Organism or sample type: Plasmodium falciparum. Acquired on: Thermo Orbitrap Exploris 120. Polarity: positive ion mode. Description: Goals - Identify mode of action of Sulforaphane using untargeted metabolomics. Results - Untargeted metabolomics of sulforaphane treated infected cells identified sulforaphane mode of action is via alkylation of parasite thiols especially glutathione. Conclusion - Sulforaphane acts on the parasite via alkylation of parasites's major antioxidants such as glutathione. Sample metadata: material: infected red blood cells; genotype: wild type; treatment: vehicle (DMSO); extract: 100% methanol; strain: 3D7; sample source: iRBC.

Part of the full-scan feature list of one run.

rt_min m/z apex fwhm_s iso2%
5.99 690.323 1.7e6 8 -
5.99 636.704 1.6e6 8 -
5.99 649.711 1.6e6 6 -
5.99 660.600 1.5e6 5 -
5.99 491.299 1.5e6 5 -
5.99 195.123 1.5e6 11 -
5.99 675.648 1.5e6 6 -
5.99 661.085 1.5e6 7 -
5.99 641.006 1.3e6 9 -
5.99 435.334 1.2e6 6 -
5.99 710.225 1.2e6 8 -
5.99 656.192 1.1e6 5 -
5.99 582.495 1.1e6 10 -
5.99 729.682 1.1e6 9 -
5.99 700.218 1.1e6 7 -
5.99 685.204 1.1e6 271 -
5.99 715.004 1.0e6 8 -
5.99 640.223 9.4e5 8 -
5.99 671.624 8.3e5 10 -
5.99 542.428 7.7e5 8 -
5.99 730.584 7.7e5 5 -
6.00 649.910 3.0e6 4 -
6.00 671.924 2.9e6 5 -
6.00 627.598 2.8e6 7 -
6.00 81.045 2.8e6 164 -
6.00 676.126 2.6e6 6 -
6.00 658.716 2.6e6 6 -
6.00 675.761 2.5e6 5 -
6.00 675.870 2.5e6 4 -
6.00 695.327 2.4e6 7 -
6.00 654.114 2.3e6 6 -
6.00 680.650 2.3e6 7 -
6.00 667.421 2.2e6 6 -
6.00 685.654 2.2e6 5 -
6.00 666.199 2.2e6 5 -
6.00 652.503 2.2e6 7 -
6.00 684.932 2.2e6 6 -
6.00 654.315 2.2e6 4 -
6.00 644.316 2.1e6 5 -
6.00 667.522 2.1e6 7 -
